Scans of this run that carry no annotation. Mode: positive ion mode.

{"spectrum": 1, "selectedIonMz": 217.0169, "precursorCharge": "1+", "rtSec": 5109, "peakList": [[129.1114, 21], [155.0354, 62], [157.0238, 100], [157.9716, 45], [173.0454, 76], [175.0452, 24], [175.9380, 64], [185.0916, 25], [199.1993, 96], [200.1617, 20]]}

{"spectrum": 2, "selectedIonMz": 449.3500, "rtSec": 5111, "peakList": [[95.0844, 58], [100.1117, 72], [109.1013, 70], [123.1164, 100], [137.1318, 49], [149.0225, 89], [150.0258, 97], [213.9248, 47], [431.3142, 71], [431.3462, 59]]}

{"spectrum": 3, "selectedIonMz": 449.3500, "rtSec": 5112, "peakList": [[85.1040, 27], [141.0234, 76], [142.0408, 63], [289.0830, 54], [290.0920, 94], [291.1201, 100], [308.2032, 33], [309.1217, 32], [389.2552, 36], [431.3400, 82]]}

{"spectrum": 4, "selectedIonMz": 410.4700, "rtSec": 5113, "peakList": [[100.0990, 11], [216.9441, 100], [323.2757, 9], [350.2659, 42], [351.1661, 12], [352.2160, 12], [353.2551, 12], [365.2970, 10], [392.3078, 84], [393.2727, 61]]}

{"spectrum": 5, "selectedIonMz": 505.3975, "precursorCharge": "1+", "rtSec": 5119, "peakList": [[281.0622, 9], [387.3592, 8], [417.2775, 12], [431.2584, 9], [445.4380, 25], [447.3104, 18], [459.7365, 13], [460.3939, 10], [487.4277, 100], [488.4676, 15]]}

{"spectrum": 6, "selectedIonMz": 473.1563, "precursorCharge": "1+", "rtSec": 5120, "peakList": [[103.0750, 19], [116.9676, 16], [195.0348, 100], [209.0774, 8], [237.0815, 31], [255.1198, 7], [267.1200, 13], [296.9403, 14], [361.1534, 12], [417.2176, 15]]}

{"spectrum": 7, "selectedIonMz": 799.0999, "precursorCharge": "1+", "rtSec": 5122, "peakList": [[184.0374, 15], [429.1733, 14], [657.6598, 13], [711.7771, 17], [739.6835, 100], [740.6810, 27], [754.8705, 13], [755.5598, 29], [780.9211, 39], [781.6931, 65]]}

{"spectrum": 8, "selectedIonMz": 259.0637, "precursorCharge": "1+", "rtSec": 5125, "peakList": [[157.0199, 22], [199.1754, 23], [200.1459, 7], [203.2602, 12], [213.2575, 10], [215.1189, 12], [217.0765, 100], [227.2427, 12], [241.1313, 100], [242.2167, 30]]}

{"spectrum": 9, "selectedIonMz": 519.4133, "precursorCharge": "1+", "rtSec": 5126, "peakList": [[253.1598, 10], [255.2125, 10], [313.2201, 12], [431.3303, 13], [445.2697, 17], [457.3781, 13], [459.3117, 24], [461.2787, 23], [501.4358, 100], [502.2823, 18]]}

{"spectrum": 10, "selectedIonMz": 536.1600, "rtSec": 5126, "peakList": [[149.0441, 49], [167.0545, 11], [221.0832, 12], [281.0499, 74], [299.0604, 100], [344.9747, 16], [359.0269, 15], [415.0346, 55], [417.8555, 21], [476.8682, 36]]}

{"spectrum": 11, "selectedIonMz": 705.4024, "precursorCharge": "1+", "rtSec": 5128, "peakList": [[123.0416, 6], [181.0823, 11], [184.0722, 54], [195.1000, 5], [255.1191, 7], [259.0637, 100], [453.2175, 17], [469.3257, 25], [574.9530, 6], [579.3580, 13]]}

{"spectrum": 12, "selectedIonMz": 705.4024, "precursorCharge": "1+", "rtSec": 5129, "peakList": [[259.0363, 58], [469.3693, 100], [579.4363, 5], [645.6342, 7], [687.6718, 17]]}

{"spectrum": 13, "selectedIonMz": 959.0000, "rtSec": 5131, "peakList": [[770.5234, 25], [797.5481, 20], [839.8103, 24], [876.0120, 19], [896.2140, 23], [898.9592, 44], [899.8910, 35], [901.1980, 68], [940.9229, 100], [941.8746, 65]]}

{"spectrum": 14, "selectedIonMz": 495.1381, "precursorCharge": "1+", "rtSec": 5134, "peakList": [[259.0639, 100], [383.1392, 12], [439.2018, 23]]}

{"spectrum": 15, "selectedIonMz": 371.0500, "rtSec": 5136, "peakList": [[129.0005, 29], [146.9991, 28], [194.9867, 26], [241.0741, 30], [259.1154, 89], [311.1548, 16], [328.9688, 100], [352.2229, 10], [353.1604, 43], [355.0791, 34]]}

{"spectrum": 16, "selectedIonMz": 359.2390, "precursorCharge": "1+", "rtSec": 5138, "peakList": [[197.1894, 19], [211.1014, 20], [255.1924, 17], [271.1960, 18], [285.1952, 19], [299.1068, 43], [301.2535, 17], [317.3018, 18], [341.2050, 100], [342.1768, 39]]}

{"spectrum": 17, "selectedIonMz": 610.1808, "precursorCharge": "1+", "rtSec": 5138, "peakList": [[149.0443, 46], [221.0833, 50], [239.0937, 25], [281.0498, 32], [283.2620, 26], [285.0084, 100], [299.0605, 37], [344.9751, 16], [355.0683, 86], [400.9832, 23]]}

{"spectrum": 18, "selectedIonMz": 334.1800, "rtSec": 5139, "peakList": [[97.0642, 79], [99.0437, 47], [113.0594, 63], [115.0744, 60], [138.0901, 36], [225.7603, 35], [261.0253, 33], [316.1903, 100], [316.2226, 73], [325.2271, 33]]}

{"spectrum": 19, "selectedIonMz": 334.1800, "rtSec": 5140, "peakList": [[97.0989, 39], [101.0979, 36], [109.1013, 22], [113.0587, 23], [115.0627, 32], [169.0946, 38], [171.0675, 40], [274.1055, 27], [316.2123, 85], [317.0840, 100]]}

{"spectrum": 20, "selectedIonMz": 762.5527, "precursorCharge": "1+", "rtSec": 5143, "peakList": [[100.1117, 84], [184.0723, 100], [185.0760, 4], [495.2640, 6], [551.3256, 12], [607.3876, 8]]}

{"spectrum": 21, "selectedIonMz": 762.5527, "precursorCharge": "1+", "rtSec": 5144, "peakList": [[183.9845, 24], [577.6300, 5], [607.4191, 11], [663.4393, 100], [744.0612, 4], [744.8147, 8]]}

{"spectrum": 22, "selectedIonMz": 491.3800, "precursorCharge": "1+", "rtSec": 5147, "peakList": [[389.3817, 9], [403.3189, 19], [417.2968, 10], [431.2974, 31], [433.4225, 17], [434.9878, 20], [455.0958, 9], [473.3423, 100], [474.3103, 20], [482.9945, 14]]}

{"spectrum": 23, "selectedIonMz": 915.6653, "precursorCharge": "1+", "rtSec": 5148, "peakList": [[469.3427, 100], [855.6979, 6], [897.2031, 11], [897.9773, 10]]}

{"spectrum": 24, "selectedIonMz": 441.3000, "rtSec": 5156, "peakList": [[251.1784, 19], [269.2264, 30], [283.2328, 18], [315.1553, 28], [353.2426, 19], [367.2460, 20], [381.1480, 50], [383.2401, 21], [423.3953, 100], [424.3245, 36]]}

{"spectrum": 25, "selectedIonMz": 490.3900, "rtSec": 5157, "peakList": [[391.2216, 55], [430.2129, 26], [431.2346, 18], [432.4442, 24], [445.4135, 35], [448.2941, 15], [450.0544, 13], [455.2587, 18], [472.3754, 100], [473.3214, 81]]}

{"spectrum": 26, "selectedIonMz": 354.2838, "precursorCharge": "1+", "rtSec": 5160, "peakList": [[103.0560, 100], [175.0711, 70], [336.3728, 8], [337.2073, 29]]}

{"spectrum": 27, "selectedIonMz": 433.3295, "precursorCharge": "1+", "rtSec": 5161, "peakList": [[85.0579, 28], [127.0452, 49], [141.0375, 55], [275.0846, 100], [289.0567, 92], [293.1008, 24], [307.1732, 26], [320.8766, 59], [322.9104, 43], [415.3456, 17]]}

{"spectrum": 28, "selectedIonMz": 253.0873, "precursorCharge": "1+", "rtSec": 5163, "peakList": [[122.9963, 6], [165.0349, 5], [168.9042, 9], [192.9921, 17], [194.9947, 21], [197.1279, 6], [207.0306, 9], [210.9006, 100], [217.0756, 9], [235.0916, 61]]}

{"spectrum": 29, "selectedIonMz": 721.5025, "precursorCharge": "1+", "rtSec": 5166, "peakList": [[100.1118, 6], [123.0412, 5], [181.0817, 7], [184.0724, 100], [185.0764, 13], [390.0895, 4]]}

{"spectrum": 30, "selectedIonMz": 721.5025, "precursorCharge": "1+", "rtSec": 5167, "peakList": [[184.0354, 28], [575.3287, 13], [589.3473, 15], [601.4816, 13], [647.4684, 20], [661.4132, 54], [663.5343, 17], [664.6296, 17], [685.5828, 18], [703.5754, 100]]}

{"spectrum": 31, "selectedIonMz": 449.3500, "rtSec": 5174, "peakList": [[99.0641, 20], [141.0604, 70], [142.0319, 56], [289.0435, 44], [290.0939, 83], [291.0704, 96], [308.1275, 25], [309.2145, 33], [389.1537, 32], [431.2813, 100]]}

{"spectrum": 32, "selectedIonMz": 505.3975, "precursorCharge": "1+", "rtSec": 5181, "peakList": [[375.2812, 12], [417.3902, 18], [431.3836, 14], [445.3491, 29], [447.2827, 22], [469.3486, 15], [486.5194, 16], [487.4345, 100], [488.3476, 27], [497.0311, 15]]}

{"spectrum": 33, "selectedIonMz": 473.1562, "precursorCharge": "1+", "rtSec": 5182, "peakList": [[103.0750, 16], [116.9676, 18], [123.0416, 8], [195.0350, 100], [237.0819, 37], [255.1188, 9], [267.1199, 13], [296.9410, 14], [361.1549, 13], [417.2171, 21]]}

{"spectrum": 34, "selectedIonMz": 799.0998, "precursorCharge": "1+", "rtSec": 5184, "peakList": [[657.6252, 16], [725.6904, 16], [737.7686, 14], [738.6670, 21], [739.6278, 80], [740.5785, 27], [741.4515, 30], [755.5681, 21], [780.6818, 42], [781.6904, 100]]}

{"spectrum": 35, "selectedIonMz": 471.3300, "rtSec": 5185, "peakList": [[270.2078, 27], [271.2760, 49], [281.2394, 27], [331.1857, 28], [339.1638, 29], [341.1912, 27], [411.2176, 33], [413.0922, 28], [453.2989, 100], [454.3652, 34]]}

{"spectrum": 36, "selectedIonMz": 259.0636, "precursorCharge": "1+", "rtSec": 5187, "peakList": [[157.0087, 46], [175.0667, 20], [199.1628, 66], [201.1736, 16], [213.1061, 15], [215.1148, 19], [217.0298, 89], [227.2623, 16], [241.2063, 100], [242.2480, 26]]}

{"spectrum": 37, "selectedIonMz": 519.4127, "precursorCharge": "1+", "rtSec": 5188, "peakList": [[313.2110, 11], [387.2181, 12], [445.2864, 22], [459.4313, 29], [461.2322, 22], [500.5107, 10], [501.4875, 100], [502.3209, 24], [503.1164, 9], [519.4080, 58]]}

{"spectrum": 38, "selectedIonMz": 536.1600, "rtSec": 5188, "peakList": [[149.0442, 45], [167.0546, 12], [221.0829, 11], [281.0498, 77], [299.0604, 100], [344.9748, 17], [359.0271, 14], [415.0348, 55], [417.8553, 18], [476.8683, 36]]}

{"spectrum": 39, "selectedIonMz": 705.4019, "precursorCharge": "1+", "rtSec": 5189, "peakList": [[123.0415, 9], [181.0825, 6], [184.0724, 47], [255.1202, 7], [259.0639, 100], [453.2182, 8], [469.3271, 23], [579.3565, 12]]}

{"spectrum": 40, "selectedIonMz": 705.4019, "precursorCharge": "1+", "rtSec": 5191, "peakList": [[184.0091, 6], [258.9879, 64], [469.3605, 100], [470.2209, 5], [579.4683, 10], [631.4124, 5], [645.5565, 9], [647.1617, 6], [669.5383, 4], [687.6841, 15]]}

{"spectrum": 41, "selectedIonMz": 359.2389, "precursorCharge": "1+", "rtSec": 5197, "peakList": [[123.0295, 13], [211.2056, 12], [271.2036, 17], [285.3187, 15], [299.2146, 23], [301.1550, 15], [313.3099, 17], [317.0269, 13], [341.2910, 100], [342.2170, 41]]}

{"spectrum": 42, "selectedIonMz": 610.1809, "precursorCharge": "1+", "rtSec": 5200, "peakList": [[149.0441, 49], [221.0832, 57], [239.0937, 27], [281.0498, 31], [283.2618, 29], [285.0082, 100], [299.0601, 40], [344.9745, 16], [355.0680, 77], [400.9829, 28]]}

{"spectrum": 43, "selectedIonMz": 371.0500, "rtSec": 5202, "peakList": [[128.9595, 33], [146.9514, 19], [195.0248, 18], [241.1340, 17], [259.1753, 81], [311.1303, 15], [328.9583, 100], [353.2172, 48], [354.2990, 10], [355.0644, 38]]}

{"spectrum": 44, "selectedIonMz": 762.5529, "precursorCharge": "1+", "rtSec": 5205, "peakList": [[100.1118, 83], [184.0724, 100], [185.0760, 4], [495.2632, 7], [551.3256, 13], [607.3884, 8]]}

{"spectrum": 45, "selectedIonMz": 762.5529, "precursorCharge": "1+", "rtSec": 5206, "peakList": [[183.9818, 25], [577.5742, 5], [607.4907, 12], [663.4712, 100], [744.5847, 9], [745.6385, 5]]}

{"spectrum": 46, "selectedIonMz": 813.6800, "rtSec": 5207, "peakList": [[183.9657, 100], [628.6127, 32], [673.6014, 5], [728.6490, 7], [753.7227, 12], [754.7014, 9], [755.7281, 12], [756.6533, 4], [795.7028, 46], [796.7577, 6]]}

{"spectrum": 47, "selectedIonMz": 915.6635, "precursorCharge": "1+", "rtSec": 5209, "peakList": [[469.3371, 100], [855.9862, 5], [897.9077, 12]]}

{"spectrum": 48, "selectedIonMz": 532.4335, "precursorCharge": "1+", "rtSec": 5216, "peakList": [[433.2724, 22], [444.4395, 5], [472.2294, 12], [474.4449, 8], [488.4737, 5], [496.4114, 7], [497.3799, 5], [514.3932, 51], [515.3720, 100], [516.6134, 5]]}

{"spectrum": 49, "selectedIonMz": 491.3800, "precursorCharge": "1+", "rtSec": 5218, "peakList": [[392.4149, 11], [403.3215, 16], [431.3959, 42], [433.4203, 13], [435.3253, 13], [446.4581, 11], [450.1143, 11], [473.3735, 100], [474.3008, 19], [482.8464, 14]]}

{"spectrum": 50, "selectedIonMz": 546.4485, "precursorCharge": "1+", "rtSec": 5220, "peakList": [[447.2450, 100], [528.5197, 15], [529.3610, 21]]}

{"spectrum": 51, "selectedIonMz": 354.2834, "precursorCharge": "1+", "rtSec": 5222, "peakList": [[103.0495, 100], [175.0619, 70], [336.4005, 8], [337.2477, 30]]}

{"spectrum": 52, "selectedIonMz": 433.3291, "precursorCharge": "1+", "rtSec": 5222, "peakList": [[98.9838, 100], [149.0225, 37], [208.9519, 12], [210.9489, 18]]}

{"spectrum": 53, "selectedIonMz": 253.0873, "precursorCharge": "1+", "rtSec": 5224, "peakList": [[100.1117, 8], [108.9261, 70], [116.9676, 9], [126.9365, 14], [132.9624, 21], [150.9726, 6], [168.9832, 100], [179.0670, 7], [195.0349, 5], [211.0296, 22]]}

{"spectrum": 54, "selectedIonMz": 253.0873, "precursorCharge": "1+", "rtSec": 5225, "peakList": [[123.1070, 4], [168.9501, 7], [179.1567, 4], [193.0522, 17], [195.0357, 14], [207.1387, 7], [211.0268, 100], [217.2357, 10], [235.1853, 52]]}

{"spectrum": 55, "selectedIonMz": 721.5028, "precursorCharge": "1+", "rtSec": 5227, "peakList": [[100.1115, 9], [123.0405, 5], [146.9808, 4], [184.0723, 100], [185.0763, 19], [255.1190, 5], [547.7454, 4], [550.8101, 4], [605.3709, 4], [692.6691, 4]]}

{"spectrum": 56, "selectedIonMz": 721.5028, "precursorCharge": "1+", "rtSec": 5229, "peakList": [[184.0154, 52], [591.3966, 48], [597.5757, 40], [623.5874, 58], [633.4742, 24], [661.3867, 100], [663.4797, 38], [702.9056, 33], [703.6238, 99], [704.5233, 42]]}

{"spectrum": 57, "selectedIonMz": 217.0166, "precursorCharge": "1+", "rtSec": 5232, "peakList": [[115.0582, 17], [155.0982, 84], [157.0455, 100], [157.9982, 51], [159.1419, 15], [173.1051, 71], [175.9731, 34], [189.0473, 20], [199.0427, 95], [200.0845, 25]]}

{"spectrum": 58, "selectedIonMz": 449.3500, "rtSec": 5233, "peakList": [[95.0850, 3], [109.1004, 4], [123.0797, 3], [123.1162, 6], [149.0228, 4], [150.0248, 5], [413.3092, 2], [431.3464, 4], [443.2860, 2], [449.3567, 100]]}

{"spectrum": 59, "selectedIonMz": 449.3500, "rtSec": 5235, "peakList": [[85.0785, 24], [141.1089, 70], [142.0939, 55], [289.2492, 35], [290.2241, 80], [291.1485, 100], [308.1937, 30], [309.2171, 33], [389.2776, 33], [431.4052, 84]]}

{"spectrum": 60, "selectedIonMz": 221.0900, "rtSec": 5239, "peakList": [[102.9520, 4], [104.9677, 8], [116.9676, 6], [118.9833, 75], [132.9988, 4], [161.0299, 49], [179.0404, 16], [221.0867, 100]]}

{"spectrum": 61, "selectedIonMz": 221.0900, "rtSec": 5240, "peakList": [[119.0870, 6], [123.1435, 10], [125.0397, 7], [161.0659, 23], [163.0646, 10], [175.1398, 21], [177.1101, 8], [179.1127, 16], [193.1219, 13], [203.1022, 100]]}

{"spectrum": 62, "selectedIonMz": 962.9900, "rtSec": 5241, "peakList": [[754.7397, 21], [756.5192, 23], [768.8944, 30], [828.7311, 23], [902.9814, 22], [904.8850, 76], [919.3280, 22], [927.8278, 36], [944.8229, 64], [945.7769, 100]]}

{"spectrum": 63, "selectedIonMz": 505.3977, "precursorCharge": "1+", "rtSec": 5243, "peakList": [[295.2430, 10], [311.1927, 19], [417.2906, 22], [445.2634, 42], [447.2569, 52], [461.3179, 15], [469.4083, 12], [487.4104, 100], [488.1104, 21], [497.0881, 17]]}

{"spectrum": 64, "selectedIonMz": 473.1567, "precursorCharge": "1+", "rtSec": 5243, "peakList": [[103.0751, 16], [116.9674, 15], [181.0826, 6], [195.0349, 100], [237.0816, 38], [255.1190, 9], [267.1182, 8], [296.9402, 14], [361.1555, 9], [417.2193, 11]]}

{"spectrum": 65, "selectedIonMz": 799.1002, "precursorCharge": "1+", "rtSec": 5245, "peakList": [[183.9975, 20], [657.6729, 15], [711.6683, 26], [725.4463, 19], [738.5992, 18], [739.6193, 78], [740.7059, 61], [741.7354, 23], [780.6337, 56], [781.7417, 100]]}

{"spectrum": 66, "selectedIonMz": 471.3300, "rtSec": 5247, "peakList": [[270.2944, 31], [271.3051, 38], [331.2392, 30], [339.2500, 23], [383.2701, 29], [397.4162, 31], [411.3651, 42], [413.3351, 35], [453.3864, 100], [454.3348, 23]]}

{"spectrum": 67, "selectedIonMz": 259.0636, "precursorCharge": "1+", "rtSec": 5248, "peakList": [[156.9176, 30], [198.9843, 42], [199.9698, 13], [201.1240, 13], [203.0882, 25], [213.0687, 14], [217.0162, 92], [231.1584, 13], [241.0691, 100], [242.0668, 34]]}

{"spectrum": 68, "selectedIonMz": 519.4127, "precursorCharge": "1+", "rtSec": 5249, "peakList": [[255.1145, 18], [371.2593, 13], [387.2396, 14], [445.3320, 19], [459.2353, 35], [460.4013, 15], [461.2711, 22], [474.3790, 15], [501.4742, 100], [502.4240, 26]]}

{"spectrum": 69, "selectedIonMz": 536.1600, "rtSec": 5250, "peakList": [[149.0443, 45], [167.0549, 10], [221.0836, 10], [281.0501, 68], [299.0608, 100], [344.9749, 14], [359.0276, 14], [415.0353, 52], [417.8562, 17], [476.8688, 34]]}

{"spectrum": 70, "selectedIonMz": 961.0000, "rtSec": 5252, "peakList": [[541.3872, 8], [661.6560, 8], [756.6862, 12], [900.8092, 23], [901.7014, 9], [902.8938, 45], [916.6859, 8], [926.0052, 12], [942.9393, 20], [943.9183, 100]]}

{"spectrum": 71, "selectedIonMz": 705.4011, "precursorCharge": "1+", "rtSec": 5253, "peakList": [[184.0716, 6], [259.0582, 57], [469.3665, 100], [579.4594, 9], [617.5334, 5], [645.5956, 10], [686.8163, 6], [687.7573, 12]]}

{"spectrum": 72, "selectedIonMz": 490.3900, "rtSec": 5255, "peakList": [[391.3614, 48], [402.1315, 18], [403.1315, 16], [430.3221, 32], [431.2508, 14], [432.3282, 17], [445.2838, 45], [455.3367, 25], [472.2364, 100], [473.3111, 61]]}

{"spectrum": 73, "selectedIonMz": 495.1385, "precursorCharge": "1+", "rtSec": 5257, "peakList": [[259.0637, 100], [383.1389, 10], [439.2014, 20]]}

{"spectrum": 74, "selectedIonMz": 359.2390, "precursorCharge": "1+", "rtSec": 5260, "peakList": [[123.0833, 13], [237.1122, 17], [271.2083, 24], [285.2159, 39], [299.0787, 64], [313.2633, 14], [314.1936, 18], [317.2287, 20], [341.2696, 100], [342.2559, 66]]}

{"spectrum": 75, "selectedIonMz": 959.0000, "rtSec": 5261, "peakList": [[697.2601, 20], [812.6079, 17], [870.8344, 15], [897.1172, 16], [898.9478, 45], [899.7162, 21], [901.0505, 48], [917.0696, 18], [940.9626, 100], [941.9999, 33]]}

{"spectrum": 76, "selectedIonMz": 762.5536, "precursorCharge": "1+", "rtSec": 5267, "peakList": [[100.1118, 82], [184.0723, 100], [185.0758, 4], [495.2630, 7], [551.3259, 13], [607.3881, 9]]}

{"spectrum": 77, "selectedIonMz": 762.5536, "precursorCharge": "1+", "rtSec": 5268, "peakList": [[184.0441, 25], [577.6852, 5], [607.4910, 8], [663.4854, 100], [744.6858, 12], [745.7146, 5]]}

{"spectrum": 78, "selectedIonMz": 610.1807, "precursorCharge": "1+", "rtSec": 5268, "peakList": [[149.0441, 17], [221.0830, 27], [239.0935, 13], [281.0500, 13], [283.2618, 10], [285.0081, 29], [299.0603, 18], [355.0680, 100], [400.9827, 11], [415.0337, 9]]}

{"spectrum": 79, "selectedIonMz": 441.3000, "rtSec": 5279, "peakList": [[269.1512, 32], [283.2688, 22], [309.1425, 27], [311.1617, 23], [315.0691, 20], [367.1524, 26], [381.1766, 52], [383.2333, 23], [423.3362, 100], [424.3186, 34]]}

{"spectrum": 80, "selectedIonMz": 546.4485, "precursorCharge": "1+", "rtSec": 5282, "peakList": [[447.3796, 100], [461.3012, 6], [486.4808, 7], [511.5257, 5], [527.5475, 5], [528.4579, 20], [529.4224, 30]]}

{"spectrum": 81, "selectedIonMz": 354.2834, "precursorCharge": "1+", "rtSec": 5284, "peakList": [[103.0609, 100], [175.0360, 71], [336.3783, 7], [337.2014, 30]]}

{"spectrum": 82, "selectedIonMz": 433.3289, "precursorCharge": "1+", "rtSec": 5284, "peakList": [[98.9838, 100], [149.0225, 39], [208.9517, 12], [210.9489, 17], [238.9983, 4]]}

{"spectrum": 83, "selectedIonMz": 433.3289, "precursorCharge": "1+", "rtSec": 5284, "peakList": [[85.1024, 28], [127.0902, 59], [141.1079, 64], [275.0735, 100], [289.1537, 78], [293.1627, 29], [307.2402, 23], [320.9385, 62], [322.9286, 40], [415.4420, 19]]}

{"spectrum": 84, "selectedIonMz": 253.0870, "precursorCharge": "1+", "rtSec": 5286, "peakList": [[100.1118, 8], [108.9261, 69], [116.9676, 9], [126.9365, 13], [132.9624, 23], [150.9729, 6], [168.9832, 100], [179.0667, 6], [195.0350, 5], [211.0298, 23]]}

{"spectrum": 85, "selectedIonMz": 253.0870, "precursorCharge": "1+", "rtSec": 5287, "peakList": [[168.9389, 8], [179.1283, 4], [192.9920, 16], [195.0785, 13], [207.0504, 6], [210.9387, 100], [217.1206, 14], [235.1192, 59]]}

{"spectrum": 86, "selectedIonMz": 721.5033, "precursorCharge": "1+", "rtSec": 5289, "peakList": [[100.1121, 4], [123.0411, 7], [181.0820, 5], [184.0723, 100], [185.0760, 14], [642.0806, 5]]}

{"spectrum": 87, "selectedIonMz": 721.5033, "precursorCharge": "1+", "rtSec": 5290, "peakList": [[184.0502, 31], [517.3539, 26], [531.4641, 33], [533.4751, 26], [591.4019, 24], [661.4845, 92], [663.6075, 31], [702.6516, 35], [703.5585, 100], [704.5161, 31]]}

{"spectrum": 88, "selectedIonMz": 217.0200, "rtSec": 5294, "peakList": [[115.1357, 10], [154.9832, 59], [157.0935, 86], [158.0556, 44], [159.2062, 12], [171.1227, 17], [173.1093, 70], [175.0852, 32], [175.9090, 33], [199.1432, 100]]}

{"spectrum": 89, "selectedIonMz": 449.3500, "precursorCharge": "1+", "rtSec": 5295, "peakList": [[95.0852, 7], [109.1009, 6], [123.0795, 5], [123.1160, 5], [149.0229, 5], [150.0254, 9], [361.2726, 6], [389.2262, 7], [431.3139, 8], [449.3559, 100]]}

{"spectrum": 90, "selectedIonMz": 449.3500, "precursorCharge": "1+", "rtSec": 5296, "peakList": [[85.1080, 24], [141.0263, 77], [142.0376, 53], [289.1295, 29], [290.1317, 86], [291.1161, 100], [308.1630, 22], [309.1673, 34], [389.2441, 44], [431.3394, 89]]}

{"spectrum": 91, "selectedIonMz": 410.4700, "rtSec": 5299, "peakList": [[100.1199, 11], [216.9986, 100], [323.2529, 10], [350.2371, 33], [351.2428, 13], [353.3161, 9], [365.3701, 17], [374.4186, 8], [392.2934, 84], [393.2905, 55]]}

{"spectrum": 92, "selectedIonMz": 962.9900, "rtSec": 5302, "peakList": [[769.0164, 9], [878.5771, 9], [886.8282, 8], [902.7908, 29], [905.0564, 39], [918.7527, 10], [926.8348, 12], [927.9022, 39], [944.9833, 52], [945.9479, 100]]}

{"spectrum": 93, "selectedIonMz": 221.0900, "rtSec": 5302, "peakList": [[102.9520, 4], [104.9676, 9], [116.9676, 7], [118.9832, 78], [132.9987, 5], [161.0298, 51], [179.0404, 18], [221.0866, 100]]}

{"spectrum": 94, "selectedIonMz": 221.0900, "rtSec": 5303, "peakList": [[125.1017, 9], [161.1348, 35], [163.1886, 19], [165.0590, 10], [175.1581, 20], [177.2075, 15], [178.0990, 10], [179.1382, 20], [203.1479, 100], [204.0979, 14]]}

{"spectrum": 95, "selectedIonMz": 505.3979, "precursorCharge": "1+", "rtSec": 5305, "peakList": [[211.2188, 11], [375.2455, 12], [405.3841, 11], [417.3302, 12], [445.3597, 45], [447.0811, 34], [460.2792, 12], [487.3974, 100], [488.3514, 29], [496.9964, 17]]}

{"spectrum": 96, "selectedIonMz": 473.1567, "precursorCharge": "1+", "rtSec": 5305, "peakList": [[103.0751, 19], [116.9675, 20], [123.0415, 10], [195.0351, 100], [209.0776, 9], [237.0820, 39], [255.1195, 12], [267.1186, 9], [296.9404, 18], [417.2181, 16]]}

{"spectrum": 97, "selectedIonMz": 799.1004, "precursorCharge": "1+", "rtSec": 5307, "peakList": [[184.0806, 15], [429.1115, 14], [613.5664, 16], [738.5072, 15], [739.6410, 100], [740.7661, 30], [755.5521, 23], [762.7574, 20], [780.6948, 47], [781.7692, 95]]}

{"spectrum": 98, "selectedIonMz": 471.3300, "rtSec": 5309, "peakList": [[270.2502, 29], [271.2650, 37], [331.2477, 30], [339.2311, 28], [383.2495, 21], [397.2079, 37], [411.2355, 68], [413.1890, 51], [453.3447, 100], [454.3568, 29]]}

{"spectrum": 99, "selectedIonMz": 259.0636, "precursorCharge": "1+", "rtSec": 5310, "peakList": [[123.1177, 11], [151.0985, 13], [157.0179, 29], [199.1774, 28], [201.1333, 22], [213.0391, 14], [216.9792, 100], [217.8891, 13], [241.1526, 83], [242.1006, 30]]}

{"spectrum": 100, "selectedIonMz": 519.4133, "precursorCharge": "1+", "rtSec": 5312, "peakList": [[255.1515, 13], [313.1625, 15], [387.2251, 11], [431.3601, 13], [445.2356, 17], [459.3545, 37], [461.3834, 23], [501.3541, 100], [502.2995, 21], [519.4198, 61]]}

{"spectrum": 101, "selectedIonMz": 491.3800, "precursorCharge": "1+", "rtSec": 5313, "peakList": [[403.2883, 21], [417.2438, 17], [431.4123, 44], [433.4128, 16], [435.2265, 18], [445.5403, 12], [449.8345, 14], [473.3915, 100], [474.4802, 14], [482.6746, 15]]}

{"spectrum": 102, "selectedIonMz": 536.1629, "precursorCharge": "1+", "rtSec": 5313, "peakList": [[149.0443, 60], [167.0548, 13], [221.0836, 13], [281.0500, 80], [299.0606, 100], [344.9751, 24], [359.0272, 16], [415.0352, 48], [417.8558, 25], [476.8686, 26]]}

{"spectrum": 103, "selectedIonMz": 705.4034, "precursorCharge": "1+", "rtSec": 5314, "peakList": [[123.0412, 17], [181.0832, 17], [184.0725, 82], [197.0778, 9], [237.1084, 6], [255.1226, 7], [259.0639, 100], [327.0817, 9], [453.2199, 12], [469.3259, 17]]}

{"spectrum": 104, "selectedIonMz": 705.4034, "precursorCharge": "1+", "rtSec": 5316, "peakList": [[259.0454, 61], [469.3674, 100], [470.1667, 4], [575.3821, 4], [579.4362, 10], [631.4659, 5], [645.5713, 12], [647.6819, 4], [686.7680, 5], [687.6180, 15]]}

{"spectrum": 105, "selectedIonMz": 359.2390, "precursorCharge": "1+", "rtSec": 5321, "peakList": [[197.0801, 17], [255.2307, 13], [271.0957, 23], [285.1990, 13], [299.0698, 16], [313.2579, 18], [317.0725, 16], [341.2078, 100], [342.1850, 27], [350.3967, 13]]}

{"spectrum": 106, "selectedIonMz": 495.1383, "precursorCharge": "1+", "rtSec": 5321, "peakList": [[259.0637, 100], [383.1389, 10], [439.2014, 19]]}

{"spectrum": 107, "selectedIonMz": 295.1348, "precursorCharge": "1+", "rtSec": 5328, "peakList": [[123.0315, 5], [149.0896, 7], [179.0840, 8], [220.9106, 6], [235.0460, 18], [237.0168, 100], [249.1689, 7], [253.0732, 5], [259.1608, 11], [277.1579, 80]]}

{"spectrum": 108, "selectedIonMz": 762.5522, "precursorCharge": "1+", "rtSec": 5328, "peakList": [[100.1117, 85], [184.0723, 100], [495.2629, 7], [551.3254, 12], [607.3875, 8]]}

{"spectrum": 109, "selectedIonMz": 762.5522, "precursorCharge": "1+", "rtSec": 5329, "peakList": [[183.9737, 24], [577.5375, 5], [607.3568, 11], [663.4771, 100], [744.5972, 9]]}

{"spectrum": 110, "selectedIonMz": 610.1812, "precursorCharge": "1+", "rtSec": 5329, "peakList": [[149.0441, 14], [221.0832, 26], [239.0938, 13], [281.0498, 13], [283.2620, 10], [285.0082, 28], [299.0602, 20], [355.0681, 100], [400.9828, 11], [415.0344, 9]]}

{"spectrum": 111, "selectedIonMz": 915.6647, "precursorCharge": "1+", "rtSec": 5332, "peakList": [[469.3267, 100], [855.6737, 7], [897.8992, 10]]}

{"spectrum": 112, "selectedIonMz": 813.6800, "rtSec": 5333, "peakList": [[183.9868, 100], [628.5642, 34], [711.6891, 5], [728.6595, 7], [753.6263, 15], [754.7031, 12], [755.7452, 8], [756.6853, 5], [795.7538, 41], [796.6724, 10]]}

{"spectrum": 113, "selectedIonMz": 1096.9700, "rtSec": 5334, "peakList": [[748.5646, 8], [902.9740, 94], [934.5831, 11], [990.9464, 10], [1008.9823, 14], [1036.7831, 10], [1061.1486, 12], [1078.2098, 21], [1079.0376, 100], [1080.1152, 15]]}

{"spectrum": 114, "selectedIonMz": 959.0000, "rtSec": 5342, "peakList": [[840.8865, 12], [856.8197, 13], [870.5885, 19], [898.0966, 29], [899.2214, 38], [901.0781, 31], [928.6539, 11], [940.9917, 100], [942.0355, 34], [950.0968, 13]]}

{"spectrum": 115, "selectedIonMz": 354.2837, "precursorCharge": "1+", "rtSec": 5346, "peakList": [[103.0442, 100], [175.0438, 71], [336.3946, 8], [337.2187, 30]]}

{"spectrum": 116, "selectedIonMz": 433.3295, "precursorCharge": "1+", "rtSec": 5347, "peakList": [[98.9839, 100], [149.0226, 40], [208.9520, 14], [210.9493, 16], [238.9981, 5]]}

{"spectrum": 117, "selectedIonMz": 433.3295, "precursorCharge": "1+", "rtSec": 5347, "peakList": [[85.1130, 32], [127.0487, 53], [141.0579, 58], [275.0348, 92], [289.0575, 100], [293.1427, 29], [307.1326, 23], [320.8697, 46], [322.9451, 47], [415.2752, 21]]}

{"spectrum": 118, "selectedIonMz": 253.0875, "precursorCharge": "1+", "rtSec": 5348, "peakList": [[100.1117, 6], [108.9261, 72], [116.9675, 9], [126.9365, 15], [132.9623, 22], [150.9725, 5], [168.9831, 100], [179.0667, 6], [195.0354, 6], [211.0297, 23]]}

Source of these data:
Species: Mus musculus
MS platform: LTQ Orbitrap Velos
Study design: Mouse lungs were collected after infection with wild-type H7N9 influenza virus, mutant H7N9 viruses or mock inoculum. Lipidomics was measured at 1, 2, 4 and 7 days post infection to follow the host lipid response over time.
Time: 4 days
Material: lung
Method: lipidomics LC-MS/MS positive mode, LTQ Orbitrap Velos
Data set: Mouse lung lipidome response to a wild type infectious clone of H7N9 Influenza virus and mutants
